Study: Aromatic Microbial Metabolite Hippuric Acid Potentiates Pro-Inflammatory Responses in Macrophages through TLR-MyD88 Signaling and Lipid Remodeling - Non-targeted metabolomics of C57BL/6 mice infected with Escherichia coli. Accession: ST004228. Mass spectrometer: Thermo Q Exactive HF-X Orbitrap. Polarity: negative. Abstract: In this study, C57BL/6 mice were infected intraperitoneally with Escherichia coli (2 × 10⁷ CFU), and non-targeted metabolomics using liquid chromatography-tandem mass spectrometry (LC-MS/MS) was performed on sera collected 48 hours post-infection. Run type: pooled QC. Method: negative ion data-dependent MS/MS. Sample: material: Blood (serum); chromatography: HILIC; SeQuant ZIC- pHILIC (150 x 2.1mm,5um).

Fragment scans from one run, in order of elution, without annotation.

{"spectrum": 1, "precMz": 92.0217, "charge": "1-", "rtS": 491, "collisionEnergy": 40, "peak_mz": [75.9903, 74.9906, 92.0212, 59.9673, 60.9669, 70.9251, 51.0352], "ab": [1000, 169, 114, 84, 73, 56, 50]}

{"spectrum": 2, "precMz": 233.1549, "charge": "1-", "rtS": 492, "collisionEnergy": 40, "peak_mz": [233.1550, 214.9136, 218.1337, 163.1250, 77.8707], "ab": [1000, 114, 20, 17, 16]}

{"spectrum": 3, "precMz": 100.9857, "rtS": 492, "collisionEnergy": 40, "peak_mz": [55.5138], "ab": [1000]}

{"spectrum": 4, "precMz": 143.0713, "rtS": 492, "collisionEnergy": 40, "peak_mz": [133.7897, 102.2319, 86.3642, 73.1456, 80.2855], "ab": [1000, 931, 906, 888, 876]}

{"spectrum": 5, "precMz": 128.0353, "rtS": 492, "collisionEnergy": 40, "peak_mz": [128.0354, 53.9687, 69.5339], "ab": [1000, 288, 266]}

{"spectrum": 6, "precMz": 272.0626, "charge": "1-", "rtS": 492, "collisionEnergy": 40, "peak_mz": [116.9286, 61.9883, 236.8620, 99.9257, 254.8729], "ab": [1000, 180, 33, 31, 23]}

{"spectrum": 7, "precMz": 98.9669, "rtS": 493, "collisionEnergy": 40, "peak_mz": [57.0343, 64.1070, 57.3710, 60.7139], "ab": [1000, 476, 428, 420]}

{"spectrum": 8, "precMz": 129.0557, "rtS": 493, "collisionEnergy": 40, "peak_mz": [57.0989, 90.3340, 121.5417, 54.9056, 68.3998, 59.9736], "ab": [1000, 918, 915, 889, 830, 733]}

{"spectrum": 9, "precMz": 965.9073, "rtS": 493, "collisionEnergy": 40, "peak_mz": [951.3521, 948.0108, 663.3498, 424.2211, 615.2847, 953.6710, 941.0013, 954.7803, 950.1158, 955.1295, 792.3936, 946.3303, 943.1206, 467.1905], "ab": [1000, 884, 833, 773, 766, 732, 655, 654, 614, 611, 602, 601, 591, 591]}

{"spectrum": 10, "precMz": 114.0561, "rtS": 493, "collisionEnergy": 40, "peak_mz": [114.0561, 97.9313, 100.2522], "ab": [1000, 251, 235]}

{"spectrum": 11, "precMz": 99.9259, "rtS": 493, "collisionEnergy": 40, "peak_mz": [99.9258, 54.0337, 72.3275, 58.9063], "ab": [1000, 35, 33, 31]}

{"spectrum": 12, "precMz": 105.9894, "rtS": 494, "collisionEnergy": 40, "peak_mz": [59.9964, 105.9897, 78.9593], "ab": [1000, 84, 67]}

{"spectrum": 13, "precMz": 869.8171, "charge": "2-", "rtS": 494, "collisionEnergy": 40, "peak_mz": [180.0779, 198.0886, 127.0517, 128.0352, 237.1360, 227.1158, 255.1474, 615.2875, 467.1911, 614.9504, 212.1407, 184.1098, 166.0619, 604.9519], "ab": [1000, 888, 442, 399, 266, 240, 232, 232, 224, 220, 216, 181, 179, 177]}

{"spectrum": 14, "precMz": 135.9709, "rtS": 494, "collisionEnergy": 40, "peak_mz": [109.9421, 135.9711, 100.9259, 65.9267], "ab": [1000, 816, 643, 288]}

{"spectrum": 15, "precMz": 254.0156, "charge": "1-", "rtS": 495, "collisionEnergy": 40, "peak_mz": [61.9882], "ab": [1000]}

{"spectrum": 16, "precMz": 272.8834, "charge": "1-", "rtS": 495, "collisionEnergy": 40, "peak_mz": [116.9286, 272.8837, 61.9883, 254.8732, 236.8619, 99.9257], "ab": [1000, 349, 96, 35, 32, 25]}

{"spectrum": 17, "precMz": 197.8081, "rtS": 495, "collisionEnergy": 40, "peak_mz": [179.8944, 54.0856, 108.9036], "ab": [1000, 284, 270]}

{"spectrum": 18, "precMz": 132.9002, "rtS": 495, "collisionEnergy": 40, "peak_mz": [132.9001, 86.2596, 124.3475], "ab": [1000, 211, 209]}

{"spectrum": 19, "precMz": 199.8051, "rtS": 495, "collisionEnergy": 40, "peak_mz": [135.1283, 152.9225], "ab": [1000, 729]}

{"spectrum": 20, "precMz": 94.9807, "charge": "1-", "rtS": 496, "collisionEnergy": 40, "peak_mz": [77.9696, 79.9574], "ab": [1000, 26]}

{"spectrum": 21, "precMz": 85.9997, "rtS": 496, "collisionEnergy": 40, "peak_mz": [85.9997, 66.7925], "ab": [1000, 54]}

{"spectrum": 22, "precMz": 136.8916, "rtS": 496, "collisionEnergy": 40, "peak_mz": [136.8916, 79.9574, 93.0343, 99.9256, 109.9435, 96.9733, 88.9752], "ab": [1000, 46, 45, 41, 36, 35, 31]}

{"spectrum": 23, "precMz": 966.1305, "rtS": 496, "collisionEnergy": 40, "peak_mz": [950.1519, 946.7830, 951.4031, 663.3481, 467.1934, 945.2322, 951.5640, 951.8943, 948.5646, 949.9855, 953.7828, 943.1129, 686.3022, 424.2202], "ab": [1000, 598, 507, 483, 478, 458, 438, 406, 405, 403, 403, 399, 372, 355]}

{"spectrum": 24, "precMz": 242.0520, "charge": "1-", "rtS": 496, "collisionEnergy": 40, "peak_mz": [61.9882], "ab": [1000]}

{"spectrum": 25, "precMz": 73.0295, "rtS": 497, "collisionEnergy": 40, "peak_mz": [73.0295, 72.9929], "ab": [1000, 40]}

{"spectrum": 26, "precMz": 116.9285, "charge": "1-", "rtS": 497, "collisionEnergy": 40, "peak_mz": [100.9259, 69.9948, 99.9263], "ab": [1000, 30, 27]}

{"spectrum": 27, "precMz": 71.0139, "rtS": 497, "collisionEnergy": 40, "peak_mz": [71.0138, 62.5682], "ab": [1000, 37]}

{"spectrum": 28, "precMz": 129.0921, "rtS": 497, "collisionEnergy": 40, "peak_mz": [129.0918, 75.3742, 119.0056, 91.8196, 57.5905, 106.1937], "ab": [1000, 181, 177, 163, 162, 157]}

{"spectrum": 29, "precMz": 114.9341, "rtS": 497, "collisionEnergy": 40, "peak_mz": [114.9340, 97.9314, 104.8942], "ab": [1000, 342, 31]}

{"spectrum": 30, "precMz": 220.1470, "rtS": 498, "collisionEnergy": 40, "peak_mz": [220.1471, 205.1236, 148.0532, 61.9882, 205.1455, 55.0444, 55.0470, 55.0364, 55.0389, 177.1280, 204.1490, 134.0696, 148.9908, 72.0538], "ab": [1000, 282, 65, 20, 13, 12, 11, 9, 9, 9, 7, 7, 7, 7]}

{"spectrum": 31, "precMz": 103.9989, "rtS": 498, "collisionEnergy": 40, "peak_mz": [60.0087, 77.9259, 67.9322, 77.0283], "ab": [1000, 776, 749, 705]}

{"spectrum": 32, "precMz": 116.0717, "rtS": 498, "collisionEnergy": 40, "peak_mz": [99.9258, 116.0717], "ab": [1000, 178]}

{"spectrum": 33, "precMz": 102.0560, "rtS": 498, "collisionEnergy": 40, "peak_mz": [102.0561, 73.0297, 92.8579], "ab": [1000, 597, 197]}

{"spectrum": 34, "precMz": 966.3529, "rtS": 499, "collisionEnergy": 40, "peak_mz": [954.9087, 945.3507, 663.3592, 946.7785, 948.3307, 953.5632, 948.0093, 953.2211, 953.3854, 956.9092, 467.1939, 424.2257, 949.5577, 950.3387], "ab": [1000, 949, 907, 889, 736, 618, 615, 607, 572, 564, 541, 522, 522, 509]}

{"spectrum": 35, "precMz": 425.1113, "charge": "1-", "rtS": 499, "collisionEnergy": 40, "peak_mz": [425.1111, 85.0102, 305.0689, 157.0146, 228.9770, 58.9779, 112.9882, 71.0137, 187.2218, 259.8496, 149.9416, 75.0090, 374.1468, 113.0240], "ab": [1000, 218, 174, 90, 88, 80, 79, 75, 72, 66, 65, 61, 58, 56]}

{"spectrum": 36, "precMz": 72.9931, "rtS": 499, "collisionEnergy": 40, "peak_mz": [72.9932, 54.2377], "ab": [1000, 101]}

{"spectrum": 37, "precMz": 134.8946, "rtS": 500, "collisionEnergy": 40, "peak_mz": [134.8947, 99.9256, 107.0501, 93.0347], "ab": [1000, 34, 24, 20]}

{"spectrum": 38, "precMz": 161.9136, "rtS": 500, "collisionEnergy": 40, "peak_mz": [115.9207, 161.9137], "ab": [1000, 160]}

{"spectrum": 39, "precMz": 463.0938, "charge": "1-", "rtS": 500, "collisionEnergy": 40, "peak_mz": [283.0301, 367.1061, 229.2770, 304.2527], "ab": [1000, 574, 379, 307]}

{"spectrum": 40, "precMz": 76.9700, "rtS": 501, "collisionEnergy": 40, "peak_mz": [76.9700, 59.9671, 59.9851], "ab": [1000, 24, 9]}

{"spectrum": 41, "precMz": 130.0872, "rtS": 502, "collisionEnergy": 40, "peak_mz": [130.0868, 104.9042, 52.1082, 116.8920, 71.3083, 117.2767], "ab": [1000, 636, 602, 541, 509, 502]}

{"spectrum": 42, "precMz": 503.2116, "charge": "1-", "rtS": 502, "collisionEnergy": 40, "peak_mz": [503.2123, 485.1987, 129.1035, 116.0718, 128.0358, 127.0515, 167.0464, 186.1261, 125.9420, 74.0680, 279.9176], "ab": [1000, 230, 198, 153, 131, 127, 113, 109, 107, 100, 97]}

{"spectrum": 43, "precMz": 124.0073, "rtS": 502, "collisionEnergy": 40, "peak_mz": [124.0072, 79.9574], "ab": [1000, 868]}

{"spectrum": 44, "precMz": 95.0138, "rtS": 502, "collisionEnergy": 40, "peak_mz": [76.9701], "ab": [1000]}

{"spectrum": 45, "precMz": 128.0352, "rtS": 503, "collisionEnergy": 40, "peak_mz": [128.0352, 63.6188, 92.6376], "ab": [1000, 222, 212]}

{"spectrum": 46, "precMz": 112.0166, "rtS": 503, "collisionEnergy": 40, "peak_mz": [51.5089], "ab": [1000]}

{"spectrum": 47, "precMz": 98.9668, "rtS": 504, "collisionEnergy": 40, "peak_mz": [71.0138, 60.9929], "ab": [1000, 270]}

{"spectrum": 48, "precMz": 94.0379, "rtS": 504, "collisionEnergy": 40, "peak_mz": [94.0379, 76.9701, 66.0348, 52.9892], "ab": [1000, 264, 67, 16]}

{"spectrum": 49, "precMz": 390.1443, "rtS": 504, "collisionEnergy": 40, "peak_mz": [166.0538, 304.2609, 126.9686, 59.0134, 303.9323], "ab": [1000, 242, 197, 186, 172]}

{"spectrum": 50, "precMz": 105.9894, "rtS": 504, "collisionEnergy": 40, "peak_mz": [59.9964, 78.9588, 105.9894], "ab": [1000, 217, 83]}

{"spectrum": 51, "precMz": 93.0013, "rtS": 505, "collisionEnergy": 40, "peak_mz": [65.0395, 74.9908, 76.9875, 73.0115, 93.0014], "ab": [1000, 953, 552, 427, 246]}

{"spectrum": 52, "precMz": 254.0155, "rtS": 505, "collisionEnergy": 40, "peak_mz": [61.9882, 166.0552, 149.1665, 152.9149, 102.9043], "ab": [1000, 51, 37, 36, 34]}

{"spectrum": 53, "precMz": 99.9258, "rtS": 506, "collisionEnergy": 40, "peak_mz": [99.9258, 72.9923, 82.2735, 92.3446, 62.7359, 53.4734, 87.2121], "ab": [1000, 21, 19, 19, 19, 18, 18]}

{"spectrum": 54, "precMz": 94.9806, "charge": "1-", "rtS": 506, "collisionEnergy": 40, "peak_mz": [77.9696, 79.9575], "ab": [1000, 33]}

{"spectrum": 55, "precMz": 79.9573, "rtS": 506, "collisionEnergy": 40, "peak_mz": [79.9574, 61.9881, 55.0884, 51.7023], "ab": [1000, 51, 18, 14]}

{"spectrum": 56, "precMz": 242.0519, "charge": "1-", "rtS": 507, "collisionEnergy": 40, "peak_mz": [61.9882], "ab": [1000]}

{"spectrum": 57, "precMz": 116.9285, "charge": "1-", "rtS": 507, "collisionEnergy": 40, "peak_mz": [100.9259, 74.0246, 50.8357, 60.8484, 97.4117, 85.9356], "ab": [1000, 133, 39, 36, 34, 33]}

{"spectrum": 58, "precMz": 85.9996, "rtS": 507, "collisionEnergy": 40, "peak_mz": [85.9996, 69.3643], "ab": [1000, 45]}

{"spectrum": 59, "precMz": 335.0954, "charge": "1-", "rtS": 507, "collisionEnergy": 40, "peak_mz": [124.0073, 79.9575], "ab": [1000, 79]}

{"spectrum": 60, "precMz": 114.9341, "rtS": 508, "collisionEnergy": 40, "peak_mz": [114.9342, 97.9314, 71.0500, 77.0218], "ab": [1000, 293, 33, 21]}

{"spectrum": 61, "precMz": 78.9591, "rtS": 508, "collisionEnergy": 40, "peak_mz": [78.9591, 50.8605], "ab": [1000, 13]}

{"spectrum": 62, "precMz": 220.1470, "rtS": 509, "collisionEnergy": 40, "peak_mz": [220.1478, 205.1236, 148.0526, 55.0444, 205.1455, 129.9936, 55.0365, 55.0471, 126.0036, 55.0389, 66.0974], "ab": [1000, 292, 69, 13, 13, 12, 12, 9, 9, 7, 7]}

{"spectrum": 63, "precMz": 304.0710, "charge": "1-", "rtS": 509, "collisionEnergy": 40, "peak_mz": [124.0074, 116.9286, 100.9337, 115.9206, 125.0113, 170.9393, 126.9298, 79.9574, 99.9258, 198.9364, 121.9917, 268.9577, 262.8978, 143.9328], "ab": [1000, 592, 379, 370, 314, 304, 297, 240, 225, 146, 94, 75, 74, 66]}

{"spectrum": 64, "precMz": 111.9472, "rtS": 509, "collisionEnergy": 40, "peak_mz": [79.9572, 63.2860, 108.9139], "ab": [1000, 482, 409]}

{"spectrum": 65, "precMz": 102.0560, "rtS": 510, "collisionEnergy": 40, "peak_mz": [102.0561, 73.0295, 50.9576], "ab": [1000, 583, 222]}

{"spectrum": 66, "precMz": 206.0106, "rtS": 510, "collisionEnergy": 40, "peak_mz": [124.0074, 119.9761, 79.9574, 99.9258], "ab": [1000, 208, 155, 21]}

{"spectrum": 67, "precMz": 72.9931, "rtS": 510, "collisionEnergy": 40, "peak_mz": [72.9932, 57.3770], "ab": [1000, 36]}

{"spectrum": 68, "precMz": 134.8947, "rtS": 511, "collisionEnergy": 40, "peak_mz": [134.8947, 99.9257, 107.0501, 75.0088, 93.0346], "ab": [1000, 67, 26, 25, 23]}

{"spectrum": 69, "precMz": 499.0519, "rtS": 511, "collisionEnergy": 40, "peak_mz": [124.0073, 249.0226, 304.2547, 138.1041, 90.8784, 150.1986], "ab": [1000, 215, 98, 57, 52, 50]}

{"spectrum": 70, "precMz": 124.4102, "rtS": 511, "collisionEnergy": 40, "peak_mz": [79.9574, 102.6101, 111.6373], "ab": [1000, 43, 34]}

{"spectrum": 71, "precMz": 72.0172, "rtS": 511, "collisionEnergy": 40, "peak_mz": [72.0172, 57.4804, 51.5438], "ab": [1000, 159, 147]}

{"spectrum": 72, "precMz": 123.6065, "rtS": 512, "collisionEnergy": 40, "peak_mz": [79.9574, 106.9806, 64.9701], "ab": [1000, 25, 20]}

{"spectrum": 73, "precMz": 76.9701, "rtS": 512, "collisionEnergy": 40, "peak_mz": [76.9701, 59.9672, 59.9851], "ab": [1000, 28, 14]}

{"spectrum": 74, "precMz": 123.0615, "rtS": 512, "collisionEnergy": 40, "peak_mz": [79.9573, 106.9807], "ab": [1000, 32]}

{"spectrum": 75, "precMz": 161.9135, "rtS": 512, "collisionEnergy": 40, "peak_mz": [115.9207, 161.9137, 72.0173, 71.0140, 86.0329, 114.0282, 85.0295, 96.0172], "ab": [1000, 132, 70, 66, 64, 64, 47, 41]}

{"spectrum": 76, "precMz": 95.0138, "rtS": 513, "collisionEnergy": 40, "peak_mz": [76.9700], "ab": [1000]}

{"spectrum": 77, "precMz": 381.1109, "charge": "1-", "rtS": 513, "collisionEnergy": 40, "peak_mz": [124.0073, 79.9573, 227.9234], "ab": [1000, 114, 27]}

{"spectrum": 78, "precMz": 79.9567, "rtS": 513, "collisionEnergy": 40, "peak_mz": [79.9574, 57.0088], "ab": [1000, 8]}

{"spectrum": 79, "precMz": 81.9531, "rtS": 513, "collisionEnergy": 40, "peak_mz": [81.9532, 76.0631, 79.8907, 64.7837], "ab": [1000, 36, 35, 33]}

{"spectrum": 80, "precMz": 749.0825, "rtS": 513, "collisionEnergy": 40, "peak_mz": [124.0073, 249.0218, 374.0374, 304.2494, 689.5239, 409.3103, 287.2181, 495.1117, 89.9730, 74.0214], "ab": [1000, 383, 91, 40, 38, 31, 31, 28, 27, 26]}

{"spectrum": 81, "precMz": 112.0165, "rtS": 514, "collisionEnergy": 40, "peak_mz": [79.9573, 88.0273], "ab": [1000, 152]}

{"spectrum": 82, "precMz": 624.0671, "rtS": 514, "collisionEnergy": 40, "peak_mz": [124.0072, 249.0219, 223.9568, 198.7803, 409.9315], "ab": [1000, 449, 96, 74, 61]}

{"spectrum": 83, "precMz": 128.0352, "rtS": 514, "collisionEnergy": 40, "peak_mz": [83.9572, 128.0351, 83.9521], "ab": [1000, 875, 549]}

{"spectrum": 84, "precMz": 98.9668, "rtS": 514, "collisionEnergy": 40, "peak_mz": [71.0138, 57.0343, 60.3099], "ab": [1000, 355, 198]}

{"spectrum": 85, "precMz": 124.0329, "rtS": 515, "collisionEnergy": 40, "peak_mz": [79.9574], "ab": [1000]}

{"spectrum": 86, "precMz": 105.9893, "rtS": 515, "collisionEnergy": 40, "peak_mz": [59.9964, 78.9591, 105.9893, 69.9869], "ab": [1000, 164, 74, 38]}

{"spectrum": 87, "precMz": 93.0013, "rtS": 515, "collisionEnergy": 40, "peak_mz": [74.9908, 65.0395, 76.9876, 73.0115, 93.0014], "ab": [1000, 857, 686, 471, 251]}

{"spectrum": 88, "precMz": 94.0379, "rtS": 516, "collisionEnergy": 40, "peak_mz": [94.0379, 76.9700, 66.0348, 66.5300], "ab": [1000, 283, 71, 19]}

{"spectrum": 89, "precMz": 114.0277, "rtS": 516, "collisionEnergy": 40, "peak_mz": [86.0332, 109.9460, 54.4179, 63.8574], "ab": [1000, 552, 533, 475]}

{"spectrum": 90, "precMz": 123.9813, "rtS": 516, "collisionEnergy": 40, "peak_mz": [79.9574, 106.9810], "ab": [1000, 33]}

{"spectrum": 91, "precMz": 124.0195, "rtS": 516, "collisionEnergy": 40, "peak_mz": [79.9574, 106.9807], "ab": [1000, 33]}
